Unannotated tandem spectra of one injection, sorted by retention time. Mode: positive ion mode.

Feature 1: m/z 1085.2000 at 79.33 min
621.8217: 7.0% / 819.0748: 6.3% / 942.6534: 7.3% / 1001.1327: 11.2% / 1025.6027: 10.0% / 1028.0317: 8.7% / 1049.0527: 12.1% / 1050.0680: 10.9% / 1067.3107: 100.0% / 1068.3936: 70.3%

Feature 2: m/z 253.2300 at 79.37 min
138.1653: 97.9% / 154.1816: 47.1% / 179.1324: 6.1% / 182.1345: 16.4% / 193.2146: 7.6% / 195.1124: 34.1% / 196.9402: 9.8% / 211.1222: 32.8% / 236.2831: 100.0% / 237.2396: 5.2%

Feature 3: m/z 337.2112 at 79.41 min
150.9908: 85.3% / 179.2121: 81.3% / 220.0177: 32.3% / 252.0487: 57.0% / 253.1629: 69.1% / 255.1614: 48.6% / 276.7509: 49.5% / 279.2643: 100.0% / 281.3531: 41.1% / 295.2932: 81.5%

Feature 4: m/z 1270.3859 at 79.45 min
509.0818: 27.3% / 826.2362: 26.5% / 1051.5587: 36.2% / 1110.1101: 30.0% / 1213.7184: 31.7% / 1216.7510: 36.9% / 1223.0299: 55.2% / 1229.3568: 30.2% / 1253.6847: 100.0% / 1254.7405: 59.1%

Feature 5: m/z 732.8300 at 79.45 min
184.0732: 57.9% / 732.8316: 100.0%

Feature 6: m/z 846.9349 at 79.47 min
184.0731: 11.6% / 185.0777: 1.0% / 300.3264: 0.7% / 356.3882: 10.6% / 412.4170: 0.6% / 534.5937: 1.9% / 590.6585: 4.4% / 600.9507: 0.6% / 828.9275: 3.2% / 846.9366: 100.0%

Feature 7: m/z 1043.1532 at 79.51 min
740.7531: 19.0% / 795.8601: 11.8% / 872.1938: 14.5% / 955.4839: 14.0% / 965.3064: 10.8% / 983.4171: 13.3% / 985.5699: 26.5% / 1016.2178: 12.6% / 1025.3948: 100.0% / 1026.4607: 47.8%

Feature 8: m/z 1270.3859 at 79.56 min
409.1426: 22.7% / 606.9751: 31.0% / 972.5627: 25.1% / 1210.4883: 60.1% / 1212.7267: 100.0% / 1214.5072: 21.6% / 1217.9222: 27.7% / 1227.9851: 30.5% / 1252.6678: 81.2% / 1253.7252: 37.7%

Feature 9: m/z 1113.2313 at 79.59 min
552.8044: 13.5% / 605.8300: 16.4% / 861.0129: 15.3% / 967.2177: 17.4% / 985.3888: 19.9% / 1053.3778: 17.6% / 1069.9739: 22.3% / 1095.5070: 100.0% / 1096.6617: 30.2% / 1097.8163: 13.7%

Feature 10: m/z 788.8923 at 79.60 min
184.0734: 22.5% / 788.8950: 100.0%

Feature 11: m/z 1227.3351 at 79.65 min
648.9539: 10.9% / 667.7542: 11.0% / 682.3650: 8.9% / 889.2473: 11.0% / 964.4854: 9.5% / 1148.4434: 10.1% / 1170.6221: 8.7% / 1190.6926: 18.1% / 1210.8228: 32.8% / 1211.7155: 100.0%

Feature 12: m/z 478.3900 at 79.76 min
102.1279: 11.5% / 304.9033: 11.7% / 322.9144: 26.5% / 360.8385: 25.8% / 418.8562: 9.2% / 419.8525: 100.0%

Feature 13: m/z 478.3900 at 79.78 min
393.4414: 37.0% / 415.4895: 11.7% / 419.3954: 15.3% / 420.6555: 40.4% / 436.9335: 12.0% / 442.4507: 15.6% / 443.4607: 20.9% / 450.7133: 12.5% / 459.6877: 36.5% / 461.5395: 100.0%

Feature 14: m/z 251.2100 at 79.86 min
124.0640: 16.1% / 153.1747: 10.7% / 154.1622: 100.0% / 179.2199: 20.2% / 191.1727: 16.1% / 194.2285: 30.2% / 215.2293: 4.9% / 233.2312: 28.7% / 234.2733: 22.3%

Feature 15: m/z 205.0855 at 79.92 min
112.1259: 5.8% / 149.1131: 100.0% / 149.9346: 19.5% / 163.1158: 40.2% / 164.1435: 14.8%

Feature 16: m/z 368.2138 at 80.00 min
132.1347: 100.0% / 308.3474: 7.7% / 310.1849: 6.4% / 350.4308: 21.7%

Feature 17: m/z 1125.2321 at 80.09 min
494.7155: 24.2% / 804.9347: 24.3% / 942.5555: 28.2% / 981.5547: 23.0% / 1038.1917: 25.3% / 1065.5336: 31.6% / 1081.4742: 32.1% / 1089.5287: 27.1% / 1107.9313: 100.0% / 1108.7107: 30.5%

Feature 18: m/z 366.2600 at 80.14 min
101.0405: 22.3% / 132.1397: 23.7% / 154.1203: 100.0% / 227.1060: 26.0% / 268.2991: 62.9% / 292.1689: 30.5% / 306.2472: 24.4% / 336.9603: 27.8% / 348.2912: 32.1% / 349.3554: 33.5%

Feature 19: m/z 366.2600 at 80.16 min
154.1603: 18.2% / 281.1990: 13.7% / 282.3070: 16.5% / 306.3146: 30.0% / 308.3672: 18.9% / 309.2262: 11.6% / 324.2908: 13.6% / 330.3022: 10.3% / 348.4311: 100.0% / 349.3675: 52.1%

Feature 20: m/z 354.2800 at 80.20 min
175.1135: 100.0% / 175.8333: 10.5% / 337.3813: 61.8%

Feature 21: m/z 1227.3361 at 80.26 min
603.7928: 9.9% / 607.4589: 7.3% / 691.7961: 6.4% / 1081.7747: 6.3% / 1143.0907: 8.6% / 1168.2811: 6.4% / 1191.4753: 8.7% / 1209.6774: 30.8% / 1210.6202: 100.0% / 1211.2894: 8.2%

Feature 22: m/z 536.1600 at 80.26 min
149.0448: 36.7% / 167.0554: 14.6% / 281.0510: 51.7% / 299.0616: 100.0% / 320.9193: 10.3% / 359.0286: 14.7% / 415.0364: 54.9% / 417.8571: 30.6% / 476.8699: 73.4% / 503.1064: 11.5%

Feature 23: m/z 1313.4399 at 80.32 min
752.9895: 13.4% / 1037.1492: 20.1% / 1130.2230: 12.4% / 1141.1777: 13.3% / 1228.7454: 33.1% / 1255.8907: 23.3% / 1278.7166: 16.5% / 1284.0990: 22.6% / 1295.7693: 100.0% / 1296.6501: 19.2%

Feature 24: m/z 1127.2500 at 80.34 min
241.2861: 16.0% / 620.3988: 19.4% / 732.5624: 18.7% / 811.1541: 17.0% / 951.1379: 18.4% / 988.1748: 19.9% / 1037.7428: 20.3% / 1069.2258: 23.6% / 1093.0040: 32.3% / 1109.4001: 100.0%

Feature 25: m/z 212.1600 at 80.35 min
114.1398: 22.9% / 126.1192: 28.1% / 139.1043: 32.3% / 140.1589: 70.4% / 140.9702: 14.3% / 150.0758: 8.7% / 153.1948: 53.0% / 155.2047: 100.0% / 167.1715: 8.3% / 170.1135: 18.8%

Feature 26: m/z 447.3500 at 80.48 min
109.1016: 9.1% / 123.0797: 8.3% / 138.9506: 7.6% / 149.0235: 100.0% / 190.1666: 7.6% / 235.1383: 11.3% / 323.2868: 7.5% / 343.0129: 9.8% / 361.0253: 17.5% / 420.7582: 7.8%

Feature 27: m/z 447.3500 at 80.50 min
85.1070: 15.7% / 141.1106: 54.4% / 235.2739: 10.8% / 288.1102: 4.6% / 289.2400: 100.0% / 307.2892: 36.6% / 362.0963: 7.4% / 387.3767: 12.1% / 389.3019: 9.1% / 431.3578: 45.7%

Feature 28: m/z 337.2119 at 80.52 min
123.0794: 41.3% / 179.1653: 70.6% / 195.2325: 29.5% / 206.0964: 19.7% / 276.2960: 23.0% / 283.3423: 16.9% / 294.2990: 22.6% / 301.3676: 31.8% / 302.1331: 31.9% / 320.2407: 100.0%

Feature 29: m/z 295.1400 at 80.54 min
139.1602: 85.9% / 164.8083: 40.6% / 193.2028: 38.1% / 207.2585: 45.9% / 209.9871: 31.2% / 221.1438: 93.8% / 239.2072: 97.5% / 253.3002: 100.0% / 261.3039: 34.9% / 267.3251: 71.5%

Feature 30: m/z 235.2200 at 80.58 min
112.0920: 13.7% / 135.1000: 7.9% / 136.8748: 8.8% / 151.1295: 5.9% / 152.2001: 11.6% / 176.1712: 4.8% / 179.1455: 14.5% / 190.9374: 4.8% / 193.2159: 100.0% / 194.0621: 6.8%

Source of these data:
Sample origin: Homo sapiens
Acquired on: LTQ Orbitrap Velos
Time: 48 h
Material: primary human airway epithelial cells
Treatment: icMERS-CoV infection
Method: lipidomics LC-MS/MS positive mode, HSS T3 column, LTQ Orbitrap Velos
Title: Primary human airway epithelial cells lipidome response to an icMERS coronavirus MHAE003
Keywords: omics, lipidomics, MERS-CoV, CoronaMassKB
